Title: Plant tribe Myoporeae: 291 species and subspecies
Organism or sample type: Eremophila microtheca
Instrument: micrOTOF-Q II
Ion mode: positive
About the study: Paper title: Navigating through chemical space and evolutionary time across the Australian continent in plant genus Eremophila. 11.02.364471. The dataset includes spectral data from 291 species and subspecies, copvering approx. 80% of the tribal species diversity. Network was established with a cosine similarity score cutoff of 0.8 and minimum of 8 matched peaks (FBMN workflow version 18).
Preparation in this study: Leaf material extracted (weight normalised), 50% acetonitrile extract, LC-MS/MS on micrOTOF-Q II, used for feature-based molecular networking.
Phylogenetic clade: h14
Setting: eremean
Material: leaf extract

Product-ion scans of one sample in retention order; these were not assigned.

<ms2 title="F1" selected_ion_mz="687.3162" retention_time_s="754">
<m_z>287.1259 347.1848 305.1378 329.1736 269.1172 288.1304 348.1920 306.1423 319.1877 207.0621 127.1114 330.1787 85.0643 221.0785</m_z>
<i>1.00 0.87 0.76 0.29 0.25 0.20 0.17 0.14 0.11 0.11 0.10 0.07 0.05 0.04</i>
</ms2>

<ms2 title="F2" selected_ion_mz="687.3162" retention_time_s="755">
<m_z>287.1262 305.1376 347.1846 329.1703 269.1171 348.1877 288.1305 306.1411 127.1101 207.0630 85.0633 330.1798 270.1225 109.1008</m_z>
<i>1.00 0.90 0.85 0.40 0.22 0.19 0.18 0.15 0.14 0.13 0.07 0.07 0.06 0.06</i>
</ms2>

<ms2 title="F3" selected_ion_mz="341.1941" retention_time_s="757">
<m_z>239.1420 225.1259 226.1339 281.1853 240.1427 241.1544 183.0889 282.2107 95.0584 197.1043 255.1456 207.1177 210.1024 253.1651</m_z>
<i>1.00 0.66 0.22 0.15 0.15 0.10 0.09 0.06 0.06 0.05 0.05 0.05 0.05 0.05</i>
</ms2>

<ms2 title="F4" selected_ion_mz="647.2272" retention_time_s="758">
<m_z>629.2302 487.0971 505.1084 630.2391 488.1040 611.2327 501.1382 505.1992 504.6650 612.3763 612.2297 535.2060 519.1353 121.0338</m_z>
<i>1.00 0.52 0.35 0.32 0.24 0.20 0.17 0.15 0.14 0.13 0.12 0.12 0.09 0.09</i>
</ms2>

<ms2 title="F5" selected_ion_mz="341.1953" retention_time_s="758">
<m_z>239.1423 225.1276 281.1874 240.1443 226.1258 197.0944 199.1116 341.1987 241.1511 240.1972 97.0701 207.1146 253.1559</m_z>
<i>1.00 0.71 0.22 0.19 0.14 0.12 0.08 0.06 0.06 0.05 0.05 0.05 0.04</i>
</ms2>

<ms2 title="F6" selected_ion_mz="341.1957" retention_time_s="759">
<m_z>239.1430 225.1241 240.1510 281.1908 226.1326 197.0852 226.1865 282.1984 199.1117 209.0984 184.0833 210.1227 185.0945 240.2386</m_z>
<i>1.00 0.59 0.26 0.16 0.09 0.07 0.07 0.07 0.05 0.05 0.05 0.05 0.04 0.04</i>
</ms2>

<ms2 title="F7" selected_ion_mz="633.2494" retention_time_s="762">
<m_z>491.1341 492.1422 615.2812 503.1201 506.1516 616.2360 287.1414 544.7191 493.1635</m_z>
<i>1.00 0.28 0.24 0.22 0.21 0.18 0.17 0.14 0.13</i>
</ms2>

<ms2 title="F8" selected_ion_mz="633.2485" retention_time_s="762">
<m_z>491.1313 492.1318 615.2503 521.1322 616.2597 489.0871 517.2708</m_z>
<i>1.00 0.48 0.34 0.23 0.19 0.14 0.13</i>
</ms2>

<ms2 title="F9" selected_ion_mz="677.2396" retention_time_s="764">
<m_z>659.2417 660.2504 517.1044 535.1206 641.2369 565.1313 518.1315 642.2537 331.1205 209.1645 657.2382 661.2747</m_z>
<i>1.00 0.71 0.63 0.39 0.37 0.25 0.23 0.21 0.16 0.15 0.15 0.15</i>
</ms2>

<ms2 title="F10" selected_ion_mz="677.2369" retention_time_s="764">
<m_z>659.2546 517.1086 660.2561 535.1358 641.2462 641.3243 642.2388 536.1230 518.1216 661.3338 519.1174 661.2714 127.1221 533.1655</m_z>
<i>1.00 1.00 0.80 0.53 0.48 0.33 0.23 0.17 0.17 0.17 0.15 0.14 0.13 0.12</i>
</ms2>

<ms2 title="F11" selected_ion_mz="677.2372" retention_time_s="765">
<m_z>659.2398 517.1124 660.2526 641.2463 535.1160 536.1391 642.2266 518.1205 661.2396 531.1279 660.3929 565.1315 547.1248 548.1257</m_z>
<i>1.00 0.68 0.37 0.32 0.28 0.13 0.11 0.11 0.10 0.06 0.06 0.06 0.05 0.05</i>
</ms2>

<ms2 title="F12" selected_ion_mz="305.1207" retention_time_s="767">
<m_z>269.1162 189.0515 187.0426 241.1187 270.1226 287.1332 201.0575 231.1021 207.0594 240.0745 105.0636 188.0417 199.0755 227.0779</m_z>
<i>1.00 0.49 0.33 0.29 0.21 0.16 0.15 0.14 0.13 0.12 0.11 0.11 0.11 0.11</i>
</ms2>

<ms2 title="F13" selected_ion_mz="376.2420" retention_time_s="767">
<m_z>302.1886 292.1970 209.1269 218.1296 293.2017 219.1304 303.1807 255.1815</m_z>
<i>1.00 0.94 0.76 0.57 0.57 0.34 0.32 0.31</i>
</ms2>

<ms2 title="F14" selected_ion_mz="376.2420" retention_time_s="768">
<m_z>302.1852 293.1855 292.1953 209.1330 187.0690 358.2428 219.1326 295.1773 274.1951 303.1917 135.0872 359.2327</m_z>
<i>1.00 0.73 0.68 0.31 0.20 0.19 0.18 0.17 0.16 0.15 0.15 0.15</i>
</ms2>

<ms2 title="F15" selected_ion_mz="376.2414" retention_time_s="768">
<m_z>302.1854 293.1848 292.2033 209.1310 294.1872 275.1863 191.1191 358.2430 359.2509 210.1235 162.0780 208.1443 218.1273 274.1948</m_z>
<i>1.00 0.57 0.42 0.38 0.16 0.13 0.11 0.11 0.10 0.08 0.07 0.07 0.07 0.06</i>
</ms2>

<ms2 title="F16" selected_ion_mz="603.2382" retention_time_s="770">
<m_z>461.1252 585.2524 586.2338 462.1386 492.1397 475.1297 463.1274 476.1254 587.2868 491.1868 562.6515 529.1626 472.1858</m_z>
<i>1.00 0.53 0.25 0.23 0.21 0.21 0.19 0.17 0.16 0.16 0.15 0.14 0.14</i>
</ms2>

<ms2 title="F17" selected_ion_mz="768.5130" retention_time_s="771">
<m_z>376.2563 393.2869 377.2588 394.2925 395.2904 287.1295 377.3683 394.3841 378.2497 329.1702 751.4923 289.1813 684.3105</m_z>
<i>1.00 0.69 0.26 0.22 0.05 0.04 0.04 0.03 0.03 0.03 0.03 0.03 0.02</i>
</ms2>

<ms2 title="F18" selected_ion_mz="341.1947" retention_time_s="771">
<m_z>239.1436 225.1269 281.1906 240.1455 211.1138 282.1917 226.1265 197.0968 241.1508 213.1226 299.1956 266.1632 253.1584 212.1220</m_z>
<i>1.00 0.41 0.41 0.10 0.09 0.08 0.07 0.06 0.03 0.03 0.03 0.03 0.03 0.03</i>
</ms2>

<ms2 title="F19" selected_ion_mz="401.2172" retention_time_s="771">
<m_z>281.1872 225.1256 109.1029 199.1120 239.1438 245.1162 213.1287 226.1304 211.1113 229.1622 185.0953 282.1931 95.0835 161.0966</m_z>
<i>1.00 0.77 0.62 0.58 0.53 0.40 0.38 0.32 0.31 0.31 0.29 0.23 0.22 0.19</i>
</ms2>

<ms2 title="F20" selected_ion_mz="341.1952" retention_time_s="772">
<m_z>239.1432 281.1901 225.1266 240.1494 226.1305 282.1935 197.0950 211.1089 213.1312 253.1606 299.2058 252.1558 109.1013 237.1283</m_z>
<i>1.00 0.44 0.40 0.17 0.11 0.09 0.09 0.05 0.04 0.04 0.03 0.03 0.03 0.02</i>
</ms2>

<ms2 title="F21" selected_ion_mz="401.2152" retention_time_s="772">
<m_z>281.1908 225.1270 239.1436 199.1117 109.0997 229.1584 245.1180 187.1110 211.1108 213.1286 299.1990 185.0983 226.1343 171.0829</m_z>
<i>1.00 0.87 0.56 0.48 0.42 0.37 0.33 0.31 0.29 0.28 0.24 0.24 0.24 0.17</i>
</ms2>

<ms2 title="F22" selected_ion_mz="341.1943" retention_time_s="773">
<m_z>239.1426 281.1906 225.1279 240.1473 282.1930 226.1331 197.0961 211.1101 253.1571 213.1293 69.0710 299.2019</m_z>
<i>1.00 0.45 0.40 0.19 0.10 0.09 0.06 0.05 0.04 0.03 0.02 0.02</i>
</ms2>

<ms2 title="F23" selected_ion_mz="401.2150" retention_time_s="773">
<m_z>281.1904 225.1268 199.1111 109.1020 239.1445 245.1162 213.1281 211.1116 229.1574 185.0938 282.1925 299.2023 173.0950 226.1293</m_z>
<i>1.00 0.85 0.38 0.38 0.34 0.34 0.33 0.33 0.29 0.22 0.22 0.20 0.16 0.14</i>
</ms2>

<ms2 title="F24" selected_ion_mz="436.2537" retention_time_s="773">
<m_z>281.1886 225.1294 239.1428 282.1947 341.2131 109.0992 240.1442 199.1145 213.1276 226.1366 219.0970 187.1102 161.0966 211.1131</m_z>
<i>1.00 0.40 0.39 0.14 0.12 0.10 0.09 0.08 0.07 0.06 0.06 0.05 0.05 0.05</i>
</ms2>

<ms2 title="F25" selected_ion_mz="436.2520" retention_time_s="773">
<m_z>281.1905 239.1425 225.1286 282.1977 341.2135 240.1430 226.1280 299.2034 213.1272 109.1028 342.2244 219.1028 199.1104 245.1170</m_z>
<i>1.00 0.58 0.42 0.26 0.15 0.11 0.09 0.08 0.06 0.06 0.05 0.05 0.04 0.04</i>
</ms2>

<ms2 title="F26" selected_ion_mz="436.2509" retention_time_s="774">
<m_z>281.1886 239.1429 225.1269 282.1908 341.2065 226.1302 240.1479 299.1971 109.1029 211.1130 213.1257 199.1143 283.1963 342.2103</m_z>
<i>1.00 0.62 0.46 0.25 0.16 0.12 0.09 0.06 0.05 0.05 0.05 0.04 0.04 0.04</i>
</ms2>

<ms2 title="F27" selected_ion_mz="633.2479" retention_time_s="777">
<m_z>491.1272 615.2648 492.1422 616.2543 505.1533 521.1420 617.2863 282.2083 151.0360 615.8284 265.1589 509.0897 560.2055 615.4021</m_z>
<i>1.00 0.69 0.41 0.29 0.21 0.19 0.18 0.13 0.11 0.11 0.11 0.10 0.10 0.10</i>
</ms2>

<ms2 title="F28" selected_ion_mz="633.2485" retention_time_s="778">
<m_z>491.1339 615.2594 492.1400 616.2650 505.1624 521.1467 493.1286 531.1417 230.1028 226.1118 547.1848 589.2382 337.2482 505.3020</m_z>
<i>1.00 0.72 0.43 0.35 0.24 0.23 0.15 0.08 0.07 0.07 0.07 0.06 0.06 0.06</i>
</ms2>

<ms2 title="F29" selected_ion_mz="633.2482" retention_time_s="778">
<m_z>491.1313 615.2588 492.1352 616.2643 505.1423 521.1332 225.1244 521.1874 617.2692 207.0696 559.1895 506.1989 505.2452 547.1855</m_z>
<i>1.00 0.44 0.32 0.23 0.16 0.11 0.07 0.06 0.05 0.05 0.04 0.04 0.04 0.04</i>
</ms2>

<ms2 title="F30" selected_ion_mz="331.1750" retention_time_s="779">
<m_z>189.0546 313.1770 203.0701 229.0884 207.0649 69.0708 247.0930 201.0528 243.0970 257.1157 314.1827 190.0602 217.0901 109.1014</m_z>
<i>1.00 0.63 0.53 0.48 0.43 0.25 0.24 0.24 0.22 0.19 0.18 0.17 0.17 0.17</i>
</ms2>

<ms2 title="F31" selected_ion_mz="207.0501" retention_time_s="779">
<m_z>189.0545 105.0705 161.0585 133.0642 115.0536 79.0550 190.0551 143.0481 93.0692 77.0374 103.0565 162.0586 106.0701 134.0683</m_z>
<i>1.00 0.53 0.48 0.45 0.18 0.15 0.14 0.14 0.12 0.10 0.09 0.08 0.06 0.05</i>
</ms2>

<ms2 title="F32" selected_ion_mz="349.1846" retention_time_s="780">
<m_z>189.0538 207.0657 313.1790 219.0659 203.0683 201.0553 229.0854 231.1015 190.0580 69.0696 257.1191 208.0684 221.0793 331.1895</m_z>
<i>1.00 0.80 0.21 0.20 0.17 0.16 0.15 0.13 0.13 0.11 0.11 0.09 0.09 0.08</i>
</ms2>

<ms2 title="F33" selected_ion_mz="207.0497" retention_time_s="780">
<m_z>189.0548 161.0588 105.0700 133.0658 115.0541 79.0549 93.0701 143.0498 190.0593 103.0538 91.0540 162.0640 174.0323 134.0694</m_z>
<i>1.00 0.59 0.54 0.42 0.17 0.16 0.14 0.14 0.12 0.09 0.07 0.05 0.05 0.04</i>
</ms2>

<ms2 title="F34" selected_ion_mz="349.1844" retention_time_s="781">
<m_z>189.0541 207.0653 313.1794 219.0647 201.0554 203.0692 229.0859 69.0692 190.0577 257.1186 231.1017 231.1315 208.0676 331.1904</m_z>
<i>1.00 0.77 0.21 0.18 0.17 0.16 0.13 0.13 0.12 0.11 0.10 0.10 0.09 0.08</i>
</ms2>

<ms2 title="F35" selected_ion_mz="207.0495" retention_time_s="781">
<m_z>189.0545 105.0704 161.0590 133.0647 115.0542 190.0568 79.0543 93.0710 143.0508 103.0543 106.0748 134.0667 91.0537 162.0632</m_z>
<i>1.00 0.58 0.57 0.50 0.16 0.15 0.14 0.11 0.10 0.06 0.05 0.05 0.05 0.05</i>
</ms2>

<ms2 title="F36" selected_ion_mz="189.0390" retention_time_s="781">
<m_z>105.0700 79.0550 115.0545 103.0553 133.0658 77.0388 161.0564 93.0694 91.0549 118.0396 106.0702 143.0495 104.0570 80.0591</m_z>
<i>1.00 0.42 0.34 0.29 0.28 0.24 0.15 0.10 0.10 0.08 0.07 0.07 0.06 0.05</i>
</ms2>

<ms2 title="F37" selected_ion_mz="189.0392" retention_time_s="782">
<m_z>105.0696 79.0547 115.0535 77.0385 133.0634 103.0546 161.0579 143.0521 93.0689 91.0544 106.0738 118.0408 116.0580 119.0515</m_z>
<i>1.00 0.38 0.29 0.28 0.26 0.26 0.14 0.09 0.09 0.08 0.08 0.06 0.05 0.04</i>
</ms2>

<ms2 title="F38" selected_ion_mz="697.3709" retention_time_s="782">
<m_z>207.0654 331.1902 349.2003 332.1947 208.0672 221.0806 219.0642 249.1128 313.1790 237.0732 247.0967 275.1274 235.0972 350.2041</m_z>
<i>1.00 0.86 0.24 0.19 0.11 0.10 0.08 0.07 0.07 0.06 0.05 0.05 0.05 0.05</i>
</ms2>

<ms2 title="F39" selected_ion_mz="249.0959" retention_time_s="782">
<m_z>231.1020 189.0552 232.1062 203.1088 105.0685 161.0600 229.0867 187.0387 157.0947 175.0405 190.0582 91.0558 230.0849 175.1129</m_z>
<i>1.00 0.26 0.16 0.16 0.11 0.08 0.07 0.06 0.06 0.06 0.06 0.06 0.05 0.05</i>
</ms2>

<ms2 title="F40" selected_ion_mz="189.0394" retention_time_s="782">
<m_z>105.0700 79.0532 115.0535 133.0644 77.0389 103.0522 161.0605 91.0541 143.0500 93.0726 106.0724 104.0563 83.0148 107.0477</m_z>
<i>1.00 0.63 0.49 0.40 0.26 0.24 0.20 0.17 0.12 0.10 0.07 0.07 0.05 0.05</i>
</ms2>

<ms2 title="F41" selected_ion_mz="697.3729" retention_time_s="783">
<m_z>207.0651 331.1904 349.2012 332.1940 221.0815 208.0692 249.1116 313.1795 247.0979 219.0663 237.0724 275.1258 350.2036 235.0952</m_z>
<i>1.00 0.85 0.22 0.17 0.12 0.09 0.09 0.06 0.06 0.06 0.05 0.05 0.04 0.04</i>
</ms2>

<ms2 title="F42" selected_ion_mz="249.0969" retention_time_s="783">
<m_z>231.1010 189.0523 232.1083 229.0833 203.1122 160.0849 105.0715 216.0701 201.0472 175.1083 121.0640 201.0906 142.0783 143.0498</m_z>
<i>1.00 0.28 0.12 0.11 0.10 0.09 0.09 0.08 0.08 0.07 0.06 0.06 0.05 0.05</i>
</ms2>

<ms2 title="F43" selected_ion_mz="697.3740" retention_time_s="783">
<m_z>207.0648 331.1901 349.2009 332.1942 208.0683 221.0805 249.1122 313.1791 219.0666 350.2024 247.0957 237.0753 329.1727 235.0976</m_z>
<i>1.00 0.91 0.24 0.20 0.13 0.12 0.08 0.08 0.07 0.06 0.06 0.05 0.05 0.04</i>
</ms2>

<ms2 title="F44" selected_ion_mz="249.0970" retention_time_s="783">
<m_z>231.1024 203.1051 189.0573 175.0386 232.1052 175.1077 229.0868 105.0684 174.0734 200.0445 216.0821 143.0792 147.0801 133.0949</m_z>
<i>1.00 0.30 0.20 0.19 0.15 0.13 0.13 0.10 0.10 0.10 0.09 0.08 0.08 0.07</i>
</ms2>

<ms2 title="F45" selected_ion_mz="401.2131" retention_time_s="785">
<m_z>225.1264 281.1894 239.1413 199.1101 213.1266 229.1568 245.1160 211.1142 282.1936 109.1025 173.0962 185.0952 226.1294 247.1331</m_z>
<i>1.00 0.98 0.64 0.60 0.52 0.41 0.39 0.35 0.30 0.30 0.27 0.22 0.21 0.18</i>
</ms2>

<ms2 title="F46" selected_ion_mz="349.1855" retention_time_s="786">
<m_z>189.0546 207.0648 219.0650 313.1779 201.0551 203.0706 229.0862 190.0583 69.0695 231.1021 257.1161 208.0685 221.0801 231.1336</m_z>
<i>1.00 0.89 0.24 0.24 0.21 0.17 0.16 0.13 0.12 0.12 0.11 0.10 0.10 0.10</i>
</ms2>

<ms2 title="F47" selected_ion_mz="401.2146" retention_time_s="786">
<m_z>281.1897 225.1259 199.1119 239.1439 109.1007 229.1576 211.1139 245.1177 185.0952 282.1919 213.1281 187.1126 171.0815 173.0973</m_z>
<i>1.00 0.95 0.66 0.63 0.57 0.56 0.55 0.50 0.41 0.40 0.34 0.26 0.24 0.23</i>
</ms2>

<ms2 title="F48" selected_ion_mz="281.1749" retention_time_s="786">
<m_z>225.1276 239.1413 211.1133 185.0928 226.1289 213.1275 210.1015 197.0959 212.1145 241.1552 199.1120 173.0943 171.0834 252.1669</m_z>
<i>1.00 0.64 0.49 0.37 0.34 0.32 0.28 0.24 0.21 0.20 0.18 0.18 0.18 0.16</i>
</ms2>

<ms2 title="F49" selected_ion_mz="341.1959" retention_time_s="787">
<m_z>239.1432 281.1905 225.1275 240.1456 226.1304 282.1939 197.0974 211.1108 283.2005 253.1564 213.1281 252.1503 299.2058 227.1360</m_z>
<i>1.00 0.47 0.41 0.21 0.10 0.09 0.07 0.06 0.04 0.04 0.03 0.03 0.02 0.02</i>
</ms2>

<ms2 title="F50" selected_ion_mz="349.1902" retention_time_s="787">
<m_z>189.0545 207.0644 219.0647 201.0546 313.1791 229.0843 203.0692 231.1006 208.0680 69.0699 190.0573 257.1161 331.1898 231.1331</m_z>
<i>1.00 0.96 0.21 0.20 0.20 0.19 0.15 0.12 0.12 0.12 0.11 0.11 0.09 0.08</i>
</ms2>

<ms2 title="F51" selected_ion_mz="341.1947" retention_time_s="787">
<m_z>239.1432 281.1900 225.1268 240.1457 282.1924 226.1324 197.0950 211.1079 213.1252 283.2025 253.1595 299.1992 255.1751 252.1534</m_z>
<i>1.00 0.50 0.42 0.17 0.10 0.09 0.07 0.06 0.06 0.05 0.04 0.03 0.03 0.03</i>
</ms2>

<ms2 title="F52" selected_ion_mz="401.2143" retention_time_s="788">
<m_z>281.1880 225.1275 245.1172 229.1561 213.1283 199.1111 109.1010 239.1430 282.1895 211.1096 185.1020 187.1122 299.1953 159.0795</m_z>
<i>1.00 0.64 0.56 0.41 0.37 0.35 0.33 0.26 0.25 0.21 0.21 0.19 0.17 0.16</i>
</ms2>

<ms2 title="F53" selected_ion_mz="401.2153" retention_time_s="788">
<m_z>281.1887 225.1275 239.1428 199.1104 109.1011 229.1581 211.1087 245.1165 213.1257 282.1947 185.0940 299.1966 226.1315 173.0978</m_z>
<i>1.00 0.85 0.56 0.51 0.50 0.37 0.36 0.33 0.33 0.27 0.26 0.25 0.21 0.20</i>
</ms2>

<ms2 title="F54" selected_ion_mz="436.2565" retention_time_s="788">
<m_z>281.1892 239.1434 225.1296 282.1935 283.2113 240.1469 191.1004 253.1518 213.1280 226.1483 211.1090 173.0948 199.1185 299.1948</m_z>
<i>1.00 0.45 0.35 0.17 0.14 0.12 0.12 0.09 0.09 0.08 0.08 0.07 0.07 0.07</i>
</ms2>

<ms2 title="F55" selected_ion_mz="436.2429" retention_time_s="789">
<m_z>281.1884 239.1430 225.1275 282.1924 240.1468 299.2027 139.1109 171.0869 213.1246 159.0844 185.0943 175.1165 341.2156 245.1222</m_z>
<i>1.00 0.48 0.37 0.20 0.14 0.13 0.10 0.09 0.08 0.06 0.06 0.05 0.05 0.04</i>
</ms2>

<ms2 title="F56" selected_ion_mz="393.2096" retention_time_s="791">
<m_z>376.2565 377.2660 191.1423 219.1412 133.1011 297.1679 201.1278 95.0502 175.1459 299.1929 220.1479 159.0793 314.1898 147.1491</m_z>
<i>1.00 0.33 0.32 0.29 0.22 0.22 0.20 0.20 0.11 0.10 0.09 0.09 0.09 0.08</i>
</ms2>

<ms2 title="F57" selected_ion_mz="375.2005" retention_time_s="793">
<m_z>95.0501 83.0481 201.1257 315.1931 191.1419 67.0540 113.0976 316.2034 175.1449 219.1405 203.1447 202.1330 119.0842 215.1078</m_z>
<i>1.00 0.73 0.46 0.36 0.27 0.16 0.15 0.15 0.12 0.10 0.10 0.09 0.08 0.08</i>
</ms2>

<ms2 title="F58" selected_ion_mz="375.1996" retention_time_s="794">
<m_z>95.0484 83.0490 201.1258 67.0539 315.1960 175.1457 191.1440 202.1283 95.0826 133.1000 173.1245 241.1942 177.1260 119.0868</m_z>
<i>1.00 0.52 0.49 0.28 0.21 0.19 0.14 0.13 0.11 0.10 0.10 0.09 0.09 0.09</i>
</ms2>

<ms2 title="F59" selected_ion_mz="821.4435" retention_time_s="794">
<m_z>375.2145 393.2278 297.1737 333.2014 113.0957 309.1709 315.1885 357.2041 376.2185 394.2329 411.2311 175.1482 201.1271 323.1802</m_z>
<i>1.00 0.49 0.45 0.33 0.30 0.25 0.24 0.21 0.19 0.14 0.13 0.10 0.09 0.09</i>
</ms2>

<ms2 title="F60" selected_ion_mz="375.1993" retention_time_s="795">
<m_z>95.0493 83.0496 201.1280 315.1946 191.1447 113.0944 67.0537 133.1040 173.1314 202.1317 135.0846 95.0835 175.1433 269.1887</m_z>
<i>1.00 0.79 0.77 0.36 0.27 0.23 0.21 0.19 0.14 0.13 0.13 0.12 0.12 0.11</i>
</ms2>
